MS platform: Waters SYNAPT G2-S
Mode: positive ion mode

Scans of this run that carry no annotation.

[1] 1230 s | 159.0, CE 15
add_peak(56.6, 999); add_peak(74.1, 264); add_peak(77.0, 138); add_peak(77.0, 109); add_peak(85.4, 126)
add_peak(87.0, 132); add_peak(101.0, 482); add_peak(103.0, 115); add_peak(113.0, 178); add_peak(141.0, 195)

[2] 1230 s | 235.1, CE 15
add_peak(65.6, 395); add_peak(73.6, 345); add_peak(123.0, 691); add_peak(128.0, 355); add_peak(131.5, 365)
add_peak(138.9, 999); add_peak(159.0, 503); add_peak(165.0, 345); add_peak(183.1, 345); add_peak(195.0, 484)

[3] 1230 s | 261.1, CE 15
add_peak(50.8, 618); add_peak(123.0, 690); add_peak(147.1, 527); add_peak(163.0, 999); add_peak(188.0, 854)
add_peak(200.9, 509); add_peak(203.1, 545); add_peak(219.1, 690); add_peak(219.1, 636); add_peak(227.1, 581)

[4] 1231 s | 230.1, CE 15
add_peak(51.2, 607); add_peak(55.8, 887); add_peak(68.7, 570); add_peak(101.4, 635); add_peak(135.0, 728)
add_peak(138.7, 607); add_peak(149.6, 663); add_peak(157.7, 738); add_peak(160.9, 999); add_peak(182.5, 570)

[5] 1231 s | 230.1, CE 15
add_peak(85.1, 388); add_peak(117.0, 414); add_peak(117.0, 999); add_peak(133.0, 503); add_peak(142.0, 518)
add_peak(144.2, 460); add_peak(149.1, 417); add_peak(159.0, 791); add_peak(198.6, 388); add_peak(207.7, 374)

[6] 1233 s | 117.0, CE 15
add_peak(50.7, 495); add_peak(51.4, 965); add_peak(58.1, 839); add_peak(65.0, 688); add_peak(65.1, 520)
add_peak(65.6, 579); add_peak(81.1, 520); add_peak(84.8, 596); add_peak(94.5, 999); add_peak(99.6, 638)

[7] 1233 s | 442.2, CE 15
add_peak(111.4, 746); add_peak(127.0, 324); add_peak(135.0, 301); add_peak(135.0, 599); add_peak(159.0, 999)
add_peak(159.0, 957); add_peak(160.1, 297); add_peak(165.1, 456); add_peak(177.1, 284); add_peak(391.0, 462)

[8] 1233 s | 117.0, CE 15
add_peak(60.3, 208); add_peak(103.4, 999)

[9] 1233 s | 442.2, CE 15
add_peak(52.2, 999); add_peak(82.8, 108); add_peak(115.0, 135); add_peak(135.0, 135); add_peak(159.0, 151)
add_peak(159.0, 732); add_peak(160.0, 145); add_peak(179.1, 160); add_peak(212.9, 166); add_peak(218.0, 114)

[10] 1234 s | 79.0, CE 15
add_peak(50.0, 901); add_peak(53.3, 645); add_peak(57.0, 621); add_peak(57.5, 475); add_peak(63.4, 865)
add_peak(63.7, 828); add_peak(67.1, 999); add_peak(70.4, 536); add_peak(76.9, 974); add_peak(76.9, 463)

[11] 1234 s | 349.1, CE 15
add_peak(123.0, 459); add_peak(138.9, 999); add_peak(141.0, 287); add_peak(163.0, 408); add_peak(167.1, 408)
add_peak(177.0, 287); add_peak(201.0, 287); add_peak(207.0, 320); add_peak(219.0, 659); add_peak(242.5, 310)

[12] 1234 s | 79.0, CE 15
add_peak(67.2, 644); add_peak(71.3, 999)

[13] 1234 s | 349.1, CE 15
add_peak(81.1, 193); add_peak(123.0, 494); add_peak(138.9, 711); add_peak(139.9, 329); add_peak(163.0, 787)
add_peak(219.0, 487); add_peak(261.1, 999); add_peak(263.1, 316); add_peak(280.6, 246); add_peak(313.3, 412)

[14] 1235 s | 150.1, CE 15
add_peak(52.9, 793); add_peak(62.9, 676); add_peak(82.1, 548); add_peak(86.0, 793); add_peak(88.7, 637)
add_peak(90.3, 539); add_peak(114.2, 999); add_peak(125.5, 578); add_peak(138.7, 607); add_peak(149.9, 607)

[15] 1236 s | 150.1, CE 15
add_peak(132.1, 229); add_peak(134.3, 999)

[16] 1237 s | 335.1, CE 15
add_peak(123.0, 235); add_peak(138.9, 999); add_peak(157.0, 235); add_peak(159.0, 188); add_peak(163.0, 304)
add_peak(165.0, 177); add_peak(191.0, 218); add_peak(201.0, 156); add_peak(219.0, 384); add_peak(261.1, 373)

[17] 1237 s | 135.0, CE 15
add_peak(86.4, 743); add_peak(105.0, 589); add_peak(121.1, 999); add_peak(135.0, 359)

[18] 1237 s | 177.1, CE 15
add_peak(63.0, 437); add_peak(97.1, 280); add_peak(103.0, 273); add_peak(131.0, 999); add_peak(135.0, 808)
add_peak(137.0, 210); add_peak(141.0, 280); add_peak(155.3, 197); add_peak(159.0, 815); add_peak(165.6, 280)

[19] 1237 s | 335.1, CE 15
add_peak(123.0, 335); add_peak(138.9, 999); add_peak(157.0, 386); add_peak(163.0, 293); add_peak(165.0, 290)
add_peak(191.0, 261); add_peak(195.0, 156); add_peak(201.0, 154); add_peak(219.0, 463); add_peak(261.1, 334)

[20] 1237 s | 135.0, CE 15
add_peak(63.0, 999); add_peak(79.0, 999); add_peak(118.0, 825)

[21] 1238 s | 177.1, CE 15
add_peak(79.0, 999); add_peak(80.0, 285); add_peak(96.1, 364); add_peak(101.0, 409); add_peak(105.0, 226)
add_peak(113.0, 482); add_peak(117.0, 641); add_peak(133.0, 314); add_peak(135.0, 774); add_peak(159.0, 883)

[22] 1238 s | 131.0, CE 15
add_peak(54.0, 570); add_peak(58.7, 710); add_peak(63.5, 752); add_peak(66.2, 537); add_peak(70.5, 520)
add_peak(79.9, 479); add_peak(98.4, 578); add_peak(110.0, 710); add_peak(115.8, 999); add_peak(129.0, 421)

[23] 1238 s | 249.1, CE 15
add_peak(100.1, 479); add_peak(110.1, 910); add_peak(112.9, 410); add_peak(136.1, 372); add_peak(151.0, 357)
add_peak(196.6, 999); add_peak(207.1, 464); add_peak(221.0, 375); add_peak(249.1, 339); add_peak(249.1, 690)

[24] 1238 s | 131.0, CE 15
add_peak(68.1, 704); add_peak(79.0, 522); add_peak(86.0, 999); add_peak(91.1, 431); add_peak(101.0, 636)
add_peak(109.1, 431); add_peak(120.0, 522)

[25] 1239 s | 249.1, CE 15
add_peak(130.0, 717); add_peak(152.1, 369); add_peak(157.0, 999); add_peak(198.8, 326); add_peak(210.9, 326)
add_peak(221.9, 869); add_peak(249.2, 434)

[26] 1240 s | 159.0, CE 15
add_peak(67.2, 606); add_peak(73.6, 513); add_peak(79.0, 530); add_peak(87.4, 582); add_peak(91.8, 999)
add_peak(93.9, 495); add_peak(99.6, 660); add_peak(134.1, 547); add_peak(137.3, 556); add_peak(138.7, 669)

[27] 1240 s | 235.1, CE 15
add_peak(105.5, 473); add_peak(139.0, 999); add_peak(149.6, 486); add_peak(157.0, 539); add_peak(161.0, 579)
add_peak(164.0, 500); add_peak(185.5, 473); add_peak(201.1, 526); add_peak(222.1, 447); add_peak(227.8, 460)

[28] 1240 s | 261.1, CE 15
add_peak(79.1, 780); add_peak(123.0, 868); add_peak(135.1, 452); add_peak(138.9, 666); add_peak(139.9, 440)
add_peak(147.1, 916); add_peak(163.0, 428); add_peak(163.0, 428); add_peak(165.0, 999); add_peak(221.1, 475)

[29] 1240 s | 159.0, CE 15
add_peak(79.0, 271); add_peak(85.0, 487); add_peak(85.9, 314); add_peak(101.0, 281); add_peak(104.0, 363)
add_peak(117.0, 999); add_peak(119.0, 363); add_peak(124.4, 305); add_peak(129.8, 363); add_peak(159.1, 264)

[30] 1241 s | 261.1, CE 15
add_peak(83.1, 479); add_peak(89.0, 375); add_peak(138.9, 999); add_peak(147.0, 427); add_peak(150.1, 416)
add_peak(156.0, 323); add_peak(160.3, 427); add_peak(177.1, 323); add_peak(189.0, 978); add_peak(191.1, 500)

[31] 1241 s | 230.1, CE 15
add_peak(51.8, 999); add_peak(54.7, 726); add_peak(56.9, 838); add_peak(86.1, 726); add_peak(146.9, 807)
add_peak(153.4, 908); add_peak(159.0, 959); add_peak(164.4, 696); add_peak(177.0, 807); add_peak(184.9, 868)

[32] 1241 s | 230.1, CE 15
add_peak(63.9, 999); add_peak(91.4, 776); add_peak(101.0, 522); add_peak(103.1, 484); add_peak(105.0, 346)
add_peak(159.0, 415); add_peak(159.0, 860); add_peak(189.9, 599); add_peak(201.4, 369); add_peak(215.1, 338)

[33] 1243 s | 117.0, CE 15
add_peak(52.6, 596); add_peak(55.0, 512); add_peak(62.2, 579); add_peak(83.7, 999); add_peak(86.3, 487)
add_peak(94.0, 898); add_peak(95.2, 545); add_peak(100.7, 554); add_peak(102.9, 890); add_peak(104.8, 487)

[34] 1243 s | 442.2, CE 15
add_peak(111.8, 255); add_peak(135.0, 166); add_peak(139.5, 999); add_peak(159.0, 824); add_peak(188.1, 234)
add_peak(208.1, 268); add_peak(220.9, 353); add_peak(295.6, 374); add_peak(331.5, 179); add_peak(394.8, 153)

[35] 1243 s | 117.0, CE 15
add_peak(50.5, 123); add_peak(50.9, 50); add_peak(54.4, 447); add_peak(54.8, 999); add_peak(54.8, 606)
add_peak(56.3, 191); add_peak(56.6, 858); add_peak(56.6, 494); add_peak(79.0, 72); add_peak(111.2, 125)

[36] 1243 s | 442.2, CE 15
add_peak(71.3, 586); add_peak(72.2, 999); add_peak(117.0, 87); add_peak(131.0, 115); add_peak(159.0, 288)
add_peak(163.0, 78); add_peak(177.1, 98); add_peak(177.5, 71); add_peak(317.0, 71); add_peak(335.1, 87)

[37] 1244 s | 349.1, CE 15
add_peak(103.4, 441); add_peak(123.0, 999); add_peak(138.9, 700); add_peak(141.0, 385); add_peak(142.8, 506)
add_peak(149.0, 411); add_peak(164.6, 385); add_peak(176.0, 484); add_peak(176.4, 372); add_peak(261.1, 757)

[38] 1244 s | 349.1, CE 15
add_peak(60.2, 135); add_peak(123.0, 223); add_peak(138.9, 563); add_peak(141.2, 999); add_peak(183.0, 299)
add_peak(195.0, 142); add_peak(198.0, 127); add_peak(219.0, 309); add_peak(261.0, 404); add_peak(335.1, 153)

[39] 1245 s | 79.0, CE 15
add_peak(53.1, 300); add_peak(54.2, 999); add_peak(59.6, 310); add_peak(61.8, 385); add_peak(64.0, 405)
add_peak(64.0, 317); add_peak(70.4, 330); add_peak(75.4, 471); add_peak(76.5, 378); add_peak(79.0, 331)

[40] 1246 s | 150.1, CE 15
add_peak(53.8, 752); add_peak(57.2, 791); add_peak(60.5, 682); add_peak(68.8, 722); add_peak(71.2, 821)
add_peak(77.4, 742); add_peak(80.5, 653); add_peak(81.0, 900); add_peak(100.1, 999); add_peak(132.2, 702)

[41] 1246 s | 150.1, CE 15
add_peak(61.9, 999); add_peak(79.1, 325); add_peak(98.3, 441); add_peak(107.7, 221); add_peak(108.1, 221)
add_peak(111.0, 244); add_peak(115.1, 197); add_peak(137.8, 186); add_peak(143.2, 569); add_peak(147.1, 197)

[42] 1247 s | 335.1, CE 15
add_peak(123.0, 410); add_peak(138.9, 999); add_peak(157.0, 287); add_peak(159.0, 192); add_peak(163.0, 223)
add_peak(195.0, 272); add_peak(201.0, 189); add_peak(203.0, 164); add_peak(219.0, 421); add_peak(261.1, 346)

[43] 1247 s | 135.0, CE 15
add_peak(52.7, 563); add_peak(62.9, 338); add_peak(80.0, 211); add_peak(80.4, 253); add_peak(97.4, 321)
add_peak(115.1, 253); add_peak(120.5, 493); add_peak(124.2, 318); add_peak(125.7, 788); add_peak(128.3, 999)

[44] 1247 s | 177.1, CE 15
add_peak(52.3, 999); add_peak(68.3, 322); add_peak(77.4, 925); add_peak(79.0, 634); add_peak(85.0, 322)
add_peak(107.0, 254); add_peak(117.0, 360); add_peak(135.0, 556); add_peak(137.1, 317); add_peak(159.0, 287)

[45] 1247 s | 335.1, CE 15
add_peak(138.9, 999); add_peak(157.0, 191); add_peak(159.0, 253); add_peak(163.0, 302); add_peak(165.0, 247)
add_peak(191.0, 242); add_peak(195.0, 209); add_peak(201.0, 301); add_peak(219.0, 394); add_peak(261.1, 429)

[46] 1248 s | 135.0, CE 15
add_peak(53.4, 684); add_peak(93.0, 792); add_peak(106.6, 999)

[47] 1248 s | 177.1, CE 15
add_peak(64.0, 242); add_peak(77.0, 257); add_peak(79.0, 476); add_peak(113.0, 273); add_peak(117.0, 999)
add_peak(118.0, 265); add_peak(135.0, 273); add_peak(141.0, 445); add_peak(153.5, 265); add_peak(159.0, 425)

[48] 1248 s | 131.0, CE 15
add_peak(52.2, 483); add_peak(55.3, 718); add_peak(77.5, 469); add_peak(80.9, 704); add_peak(82.8, 517)
add_peak(83.8, 550); add_peak(102.6, 429); add_peak(124.3, 711); add_peak(126.1, 483); add_peak(131.2, 999)

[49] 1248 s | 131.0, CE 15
add_peak(52.9, 787); add_peak(55.4, 454); add_peak(59.9, 999); add_peak(78.9, 303); add_peak(79.0, 257)
add_peak(111.1, 454); add_peak(113.0, 257)

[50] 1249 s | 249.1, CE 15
add_peak(66.3, 253); add_peak(72.7, 287); add_peak(98.2, 287); add_peak(119.7, 266); add_peak(120.4, 303)
add_peak(124.2, 211); add_peak(125.9, 353); add_peak(152.7, 999); add_peak(170.9, 182); add_peak(175.5, 162)

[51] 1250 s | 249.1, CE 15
add_peak(112.1, 999); add_peak(134.1, 813); add_peak(138.9, 674); add_peak(146.1, 813); add_peak(169.0, 325)
add_peak(182.1, 599); add_peak(193.0, 349); add_peak(195.1, 418); add_peak(213.1, 604); add_peak(235.5, 906)

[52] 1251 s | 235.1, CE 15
add_peak(63.4, 143); add_peak(71.3, 999); add_peak(71.3, 511); add_peak(110.1, 116); add_peak(138.9, 515)
add_peak(139.0, 119); add_peak(139.1, 145); add_peak(157.0, 120); add_peak(231.1, 158); add_peak(235.1, 214)

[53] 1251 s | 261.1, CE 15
add_peak(79.0, 825); add_peak(96.0, 507); add_peak(113.1, 565); add_peak(123.0, 999); add_peak(131.0, 521)
add_peak(146.1, 565); add_peak(147.0, 492); add_peak(164.0, 521); add_peak(177.0, 680); add_peak(201.0, 492)

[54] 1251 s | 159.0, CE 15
add_peak(53.8, 999); add_peak(85.0, 633); add_peak(87.0, 173); add_peak(101.0, 633); add_peak(103.0, 326)
add_peak(113.0, 193); add_peak(115.0, 393); add_peak(117.0, 253); add_peak(123.3, 213); add_peak(129.0, 466)

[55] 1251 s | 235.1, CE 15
add_peak(111.1, 563); add_peak(120.9, 359); add_peak(122.4, 410); add_peak(131.0, 768); add_peak(135.1, 303)
add_peak(138.9, 999); add_peak(141.0, 579); add_peak(157.0, 333); add_peak(167.0, 423); add_peak(174.0, 410)

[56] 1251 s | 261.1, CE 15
add_peak(63.0, 666); add_peak(100.1, 777); add_peak(124.0, 971); add_peak(140.0, 833); add_peak(164.0, 666)
add_peak(177.0, 999); add_peak(201.0, 860); add_peak(220.5, 999); add_peak(227.1, 777); add_peak(246.1, 971)

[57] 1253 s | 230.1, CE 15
add_peak(62.6, 999); add_peak(70.2, 791); add_peak(74.3, 835); add_peak(87.3, 714); add_peak(92.5, 922)
add_peak(106.1, 933); add_peak(115.9, 769); add_peak(133.3, 714); add_peak(141.1, 736); add_peak(210.6, 780)

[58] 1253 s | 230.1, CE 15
add_peak(78.4, 911); add_peak(83.0, 876); add_peak(91.9, 999); add_peak(101.4, 771); add_peak(147.0, 754)
add_peak(191.0, 754); add_peak(198.1, 648); add_peak(227.4, 999); add_peak(230.2, 999); add_peak(230.2, 824)

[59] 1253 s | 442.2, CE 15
add_peak(85.3, 467); add_peak(105.7, 495); add_peak(116.4, 609); add_peak(155.9, 505); add_peak(159.0, 465)
add_peak(231.4, 538); add_peak(309.5, 516); add_peak(370.4, 538); add_peak(396.0, 999); add_peak(404.8, 823)

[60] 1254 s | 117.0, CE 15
add_peak(59.7, 999); add_peak(63.2, 584); add_peak(73.1, 772); add_peak(73.9, 623); add_peak(94.7, 623)

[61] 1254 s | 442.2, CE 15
add_peak(52.1, 750); add_peak(95.0, 173); add_peak(135.0, 311); add_peak(156.0, 137); add_peak(159.0, 999)
add_peak(160.0, 280); add_peak(161.0, 134); add_peak(177.1, 148); add_peak(184.4, 158); add_peak(279.7, 128)

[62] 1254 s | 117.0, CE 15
add_peak(81.3, 999); add_peak(99.1, 139); add_peak(117.0, 111)

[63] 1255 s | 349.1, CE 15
add_peak(55.5, 528); add_peak(72.8, 493); add_peak(86.8, 429); add_peak(119.8, 573); add_peak(134.3, 433)
add_peak(138.9, 738); add_peak(163.0, 526); add_peak(191.0, 902); add_peak(219.0, 668); add_peak(261.1, 999)

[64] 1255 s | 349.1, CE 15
add_peak(54.1, 560); add_peak(54.4, 814); add_peak(139.0, 513); add_peak(150.1, 276); add_peak(163.0, 999)
add_peak(165.0, 630); add_peak(219.0, 485); add_peak(261.0, 673); add_peak(261.1, 618); add_peak(328.1, 276)

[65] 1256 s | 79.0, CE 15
add_peak(50.7, 634); add_peak(50.9, 682); add_peak(60.9, 745); add_peak(64.6, 571); add_peak(64.7, 777)
add_peak(66.0, 856); add_peak(72.8, 584); add_peak(73.7, 745); add_peak(73.9, 999); add_peak(77.4, 698)

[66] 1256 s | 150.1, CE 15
add_peak(51.9, 822); add_peak(60.3, 755); add_peak(62.4, 999); add_peak(66.5, 999); add_peak(76.2, 688)
add_peak(84.9, 986); add_peak(96.9, 722); add_peak(104.5, 711); add_peak(128.7, 711); add_peak(150.1, 811)

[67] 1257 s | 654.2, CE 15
add_peak(79.0, 500); add_peak(131.0, 366); add_peak(135.0, 470); add_peak(159.0, 999); add_peak(453.5, 350)
add_peak(471.3, 305); add_peak(476.3, 466); add_peak(482.0, 250); add_peak(532.3, 278); add_peak(626.5, 366)

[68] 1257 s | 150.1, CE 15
add_peak(87.5, 999); add_peak(88.1, 105); add_peak(92.0, 162); add_peak(93.2, 187); add_peak(96.2, 99)
add_peak(126.5, 175); add_peak(132.1, 246); add_peak(132.1, 85); add_peak(150.1, 140)

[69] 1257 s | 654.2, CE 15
add_peak(79.0, 344); add_peak(129.1, 448); add_peak(159.0, 679); add_peak(177.1, 965); add_peak(177.1, 292)
add_peak(261.1, 400); add_peak(394.2, 999); add_peak(441.3, 280); add_peak(605.3, 471); add_peak(640.0, 296)

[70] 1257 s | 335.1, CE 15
add_peak(123.0, 345); add_peak(138.9, 999); add_peak(139.9, 259); add_peak(141.0, 221); add_peak(163.0, 294)
add_peak(165.0, 324); add_peak(191.0, 318); add_peak(219.0, 436); add_peak(221.0, 191); add_peak(261.1, 488)

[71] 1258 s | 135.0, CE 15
add_peak(72.9, 373); add_peak(73.3, 591); add_peak(101.0, 447); add_peak(107.0, 699); add_peak(107.2, 445)
add_peak(109.5, 999); add_peak(113.4, 409)

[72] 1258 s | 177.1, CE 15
add_peak(79.0, 265); add_peak(80.0, 172); add_peak(91.9, 179); add_peak(103.0, 158); add_peak(117.0, 225)
add_peak(119.0, 225); add_peak(131.0, 251); add_peak(135.3, 271); add_peak(140.0, 298); add_peak(159.0, 999)

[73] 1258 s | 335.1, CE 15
add_peak(79.0, 154); add_peak(123.0, 318); add_peak(138.9, 999); add_peak(140.9, 140); add_peak(157.0, 318)
add_peak(163.0, 286); add_peak(165.0, 219); add_peak(201.0, 230); add_peak(219.0, 531); add_peak(261.1, 559)

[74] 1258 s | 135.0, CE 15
add_peak(54.2, 893); add_peak(79.0, 970); add_peak(123.1, 999)

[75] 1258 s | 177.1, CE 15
add_peak(79.0, 491); add_peak(89.0, 480); add_peak(103.0, 999); add_peak(113.0, 493); add_peak(117.0, 786)
add_peak(131.0, 371); add_peak(135.0, 333); add_peak(141.0, 866); add_peak(159.0, 769); add_peak(177.1, 400)

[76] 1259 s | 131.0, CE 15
add_peak(52.1, 999); add_peak(54.5, 776); add_peak(61.5, 506); add_peak(72.2, 506); add_peak(78.6, 952)
add_peak(80.6, 799); add_peak(93.8, 835); add_peak(99.8, 881); add_peak(129.2, 811); add_peak(129.3, 635)

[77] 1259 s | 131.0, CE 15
add_peak(56.2, 333); add_peak(61.9, 825); add_peak(88.2, 999); add_peak(89.0, 460)

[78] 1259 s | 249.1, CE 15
add_peak(58.4, 872); add_peak(59.5, 691); add_peak(63.1, 999); add_peak(70.8, 935); add_peak(118.4, 713)
add_peak(121.9, 691); add_peak(139.5, 723); add_peak(167.3, 755); add_peak(190.1, 798); add_peak(243.6, 893)

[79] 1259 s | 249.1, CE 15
add_peak(55.0, 426); add_peak(100.7, 430); add_peak(105.0, 999); add_peak(135.1, 652); add_peak(141.2, 527)
add_peak(151.1, 680); add_peak(164.9, 611); add_peak(213.1, 458); add_peak(249.1, 444); add_peak(249.1, 472)

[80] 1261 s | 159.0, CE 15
add_peak(65.7, 572); add_peak(69.5, 999); add_peak(70.3, 799); add_peak(73.7, 706); add_peak(82.9, 672)
add_peak(91.8, 736); add_peak(94.7, 627); add_peak(121.7, 608); add_peak(141.0, 608); add_peak(149.0, 627)

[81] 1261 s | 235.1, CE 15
add_peak(89.3, 100); add_peak(98.2, 999); add_peak(123.6, 149); add_peak(136.1, 86); add_peak(138.9, 625)
add_peak(157.0, 183); add_peak(157.0, 121); add_peak(163.1, 86); add_peak(166.9, 113); add_peak(195.1, 94)

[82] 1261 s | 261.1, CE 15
add_peak(95.4, 999); add_peak(121.1, 159); add_peak(123.0, 522); add_peak(138.9, 155); add_peak(139.1, 102)
add_peak(147.0, 192); add_peak(163.0, 290); add_peak(163.0, 122); add_peak(166.0, 188); add_peak(203.1, 106)

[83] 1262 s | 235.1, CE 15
add_peak(75.8, 109); add_peak(120.1, 138); add_peak(138.9, 999); add_peak(157.0, 141); add_peak(157.0, 121)
add_peak(192.1, 183); add_peak(195.0, 142); add_peak(204.2, 150); add_peak(219.0, 202); add_peak(235.1, 319)

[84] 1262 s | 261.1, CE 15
add_peak(107.0, 342); add_peak(114.0, 210); add_peak(124.0, 263); add_peak(138.9, 592); add_peak(165.0, 263)
add_peak(166.0, 250); add_peak(197.7, 999); add_peak(201.0, 526); add_peak(203.0, 315); add_peak(227.2, 408)

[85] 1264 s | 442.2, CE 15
add_peak(91.6, 199); add_peak(114.2, 260); add_peak(152.0, 202); add_peak(159.0, 999); add_peak(160.0, 202)
add_peak(263.3, 210); add_peak(297.6, 317); add_peak(307.3, 372); add_peak(369.2, 239); add_peak(391.0, 302)

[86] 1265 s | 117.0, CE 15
add_peak(60.2, 336); add_peak(60.4, 999); add_peak(81.4, 197); add_peak(83.6, 614); add_peak(90.7, 123)
add_peak(101.7, 221); add_peak(106.2, 221); add_peak(111.7, 147)

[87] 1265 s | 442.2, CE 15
add_peak(56.4, 326); add_peak(57.7, 999); add_peak(57.7, 172); add_peak(113.0, 133); add_peak(159.0, 335)
add_peak(159.0, 130); add_peak(162.0, 103); add_peak(197.2, 119); add_peak(272.1, 122); add_peak(400.2, 178)

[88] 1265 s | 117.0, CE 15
add_peak(63.0, 999); add_peak(117.3, 834)

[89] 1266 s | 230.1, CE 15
add_peak(51.3, 999); add_peak(51.4, 918); add_peak(58.0, 918); add_peak(60.4, 790); add_peak(63.2, 674)
add_peak(66.0, 685); add_peak(130.0, 766); add_peak(135.0, 871); add_peak(154.9, 778); add_peak(192.3, 778)

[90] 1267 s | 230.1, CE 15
add_peak(103.0, 292); add_peak(103.0, 349); add_peak(106.1, 415); add_peak(113.0, 292); add_peak(133.0, 537)
add_peak(148.1, 462); add_peak(159.0, 490); add_peak(159.0, 339); add_peak(170.0, 999); add_peak(187.5, 283)

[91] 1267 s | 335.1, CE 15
add_peak(123.0, 183); add_peak(138.9, 999); add_peak(157.0, 163); add_peak(159.0, 262); add_peak(165.0, 390)
add_peak(191.0, 243); add_peak(201.0, 249); add_peak(219.0, 433); add_peak(221.0, 266); add_peak(261.1, 467)

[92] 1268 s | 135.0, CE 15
add_peak(79.0, 639); add_peak(85.7, 999); add_peak(93.1, 593); add_peak(112.6, 360); add_peak(118.3, 360)
add_peak(121.0, 739); add_peak(123.5, 519)

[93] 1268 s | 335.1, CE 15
add_peak(56.8, 113); add_peak(123.0, 235); add_peak(131.1, 120); add_peak(138.9, 999); add_peak(157.0, 266)
add_peak(159.0, 110); add_peak(165.0, 134); add_peak(191.0, 182); add_peak(219.0, 610); add_peak(261.1, 157)

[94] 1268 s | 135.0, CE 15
add_peak(87.5, 543); add_peak(105.7, 357); add_peak(116.1, 333); add_peak(118.0, 761); add_peak(135.0, 999)

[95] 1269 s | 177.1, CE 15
add_peak(68.8, 396); add_peak(77.9, 520); add_peak(79.0, 999); add_peak(93.9, 455); add_peak(102.4, 508)
add_peak(107.7, 414); add_peak(117.0, 627); add_peak(152.7, 473); add_peak(159.0, 939); add_peak(175.0, 461)

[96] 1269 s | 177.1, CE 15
add_peak(50.2, 518); add_peak(79.0, 999); add_peak(85.0, 340); add_peak(105.0, 411); add_peak(113.0, 464)
add_peak(117.0, 440); add_peak(123.5, 291); add_peak(129.0, 349); add_peak(133.1, 355); add_peak(159.0, 379)

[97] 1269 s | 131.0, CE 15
add_peak(50.9, 989); add_peak(57.7, 655); add_peak(67.9, 602); add_peak(73.7, 999); add_peak(88.1, 881)
add_peak(95.5, 613); add_peak(104.8, 978); add_peak(107.0, 656); add_peak(110.1, 806); add_peak(116.4, 795)

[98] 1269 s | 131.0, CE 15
add_peak(78.0, 999); add_peak(79.0, 597); add_peak(86.0, 599)

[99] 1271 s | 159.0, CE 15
add_peak(53.9, 311); add_peak(64.2, 662); add_peak(64.4, 336); add_peak(65.8, 530); add_peak(74.6, 301)
add_peak(77.5, 999); add_peak(84.9, 336); add_peak(85.0, 388); add_peak(100.4, 382); add_peak(145.1, 770)

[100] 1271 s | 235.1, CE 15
add_peak(64.8, 322); add_peak(72.4, 999); add_peak(133.8, 388); add_peak(171.0, 322); add_peak(175.0, 333)
add_peak(183.0, 411); add_peak(183.2, 333); add_peak(192.6, 422); add_peak(195.0, 811); add_peak(231.8, 344)

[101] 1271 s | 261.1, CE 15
add_peak(87.1, 490); add_peak(111.2, 999); add_peak(131.1, 525); add_peak(147.0, 631); add_peak(156.0, 438)
add_peak(161.1, 578); add_peak(163.0, 683); add_peak(183.0, 455); add_peak(214.6, 473); add_peak(261.1, 771)

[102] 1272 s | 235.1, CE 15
add_peak(97.2, 232); add_peak(138.9, 999); add_peak(140.9, 500); add_peak(160.0, 337); add_peak(170.1, 511)
add_peak(189.0, 279); add_peak(201.0, 325); add_peak(208.1, 720); add_peak(221.0, 256); add_peak(235.1, 871)

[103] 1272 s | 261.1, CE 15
add_peak(123.0, 276); add_peak(139.0, 432); add_peak(146.3, 317); add_peak(148.1, 279); add_peak(160.0, 375)
add_peak(163.0, 999); add_peak(164.0, 250); add_peak(182.0, 249); add_peak(191.0, 211); add_peak(192.8, 183)

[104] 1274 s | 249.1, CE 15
add_peak(50.6, 509); add_peak(60.0, 495); add_peak(66.4, 999); add_peak(66.7, 495); add_peak(68.2, 474)
add_peak(169.5, 710); add_peak(179.5, 564); add_peak(180.9, 579); add_peak(219.0, 529); add_peak(232.7, 537)

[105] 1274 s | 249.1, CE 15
add_peak(54.7, 365); add_peak(58.5, 720); add_peak(85.6, 999); add_peak(100.1, 307); add_peak(113.1, 384)
add_peak(125.6, 288); add_peak(135.1, 634); add_peak(139.0, 451); add_peak(176.9, 307); add_peak(196.1, 605)

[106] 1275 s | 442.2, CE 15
add_peak(87.7, 303); add_peak(101.1, 352); add_peak(140.1, 542); add_peak(159.0, 999); add_peak(181.2, 323)
add_peak(208.4, 445); add_peak(309.0, 342); add_peak(337.8, 499); add_peak(378.6, 303); add_peak(416.1, 846)

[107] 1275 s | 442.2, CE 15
add_peak(67.4, 542); add_peak(70.8, 430); add_peak(101.0, 382); add_peak(117.0, 259); add_peak(117.0, 380)
add_peak(123.2, 249); add_peak(146.8, 458); add_peak(159.0, 999); add_peak(177.1, 317); add_peak(251.6, 313)

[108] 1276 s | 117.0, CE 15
add_peak(53.0, 425); add_peak(63.6, 700); add_peak(67.3, 521); add_peak(70.2, 553); add_peak(78.7, 457)
add_peak(83.5, 457); add_peak(84.7, 404); add_peak(98.0, 999); add_peak(101.4, 414); add_peak(105.4, 383)

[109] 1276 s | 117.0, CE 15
add_peak(51.3, 421); add_peak(53.8, 698); add_peak(61.4, 999); add_peak(68.0, 374); add_peak(89.2, 116)

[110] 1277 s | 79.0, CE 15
add_peak(50.3, 769); add_peak(52.4, 666); add_peak(55.4, 631); add_peak(57.8, 528); add_peak(65.9, 643)
add_peak(67.6, 976); add_peak(67.7, 597); add_peak(70.0, 539); add_peak(72.2, 551); add_peak(76.2, 999)

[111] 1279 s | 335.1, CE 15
add_peak(123.0, 255); add_peak(138.9, 999); add_peak(141.0, 158); add_peak(157.0, 351); add_peak(159.0, 173)
add_peak(163.0, 268); add_peak(203.0, 184); add_peak(219.0, 428); add_peak(261.1, 526); add_peak(262.1, 162)

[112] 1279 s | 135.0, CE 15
add_peak(79.0, 252); add_peak(83.0, 85); add_peak(93.8, 77); add_peak(95.5, 118); add_peak(109.7, 203)
add_peak(123.4, 999); add_peak(132.0, 110); add_peak(132.4, 112)

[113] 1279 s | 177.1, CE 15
add_peak(63.0, 384); add_peak(83.0, 242); add_peak(103.0, 768); add_peak(115.1, 347); add_peak(117.0, 452)
add_peak(119.0, 242); add_peak(129.0, 285); add_peak(135.0, 329); add_peak(159.0, 999); add_peak(159.2, 409)

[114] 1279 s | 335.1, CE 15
add_peak(123.0, 470); add_peak(138.9, 999); add_peak(159.0, 168); add_peak(163.0, 237); add_peak(165.0, 349)
add_peak(191.0, 181); add_peak(201.0, 146); add_peak(203.0, 161); add_peak(219.0, 430); add_peak(261.1, 579)

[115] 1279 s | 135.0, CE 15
add_peak(63.0, 719); add_peak(79.0, 999); add_peak(103.4, 559); add_peak(106.0, 919); add_peak(126.3, 999)
add_peak(135.0, 799)

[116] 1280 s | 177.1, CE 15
add_peak(77.0, 284); add_peak(79.0, 700); add_peak(103.0, 474); add_peak(105.0, 277); add_peak(115.0, 313)
add_peak(117.0, 401); add_peak(131.0, 299); add_peak(141.0, 233); add_peak(149.0, 525); add_peak(159.0, 999)

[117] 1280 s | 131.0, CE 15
add_peak(60.8, 559); add_peak(62.8, 449); add_peak(66.9, 999); add_peak(67.6, 466); add_peak(72.7, 610)
add_peak(77.2, 517); add_peak(88.4, 542); add_peak(93.2, 533); add_peak(107.1, 635); add_peak(110.2, 517)

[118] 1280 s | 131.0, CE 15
add_peak(57.9, 937); add_peak(83.6, 999); add_peak(90.4, 687); add_peak(107.0, 593)
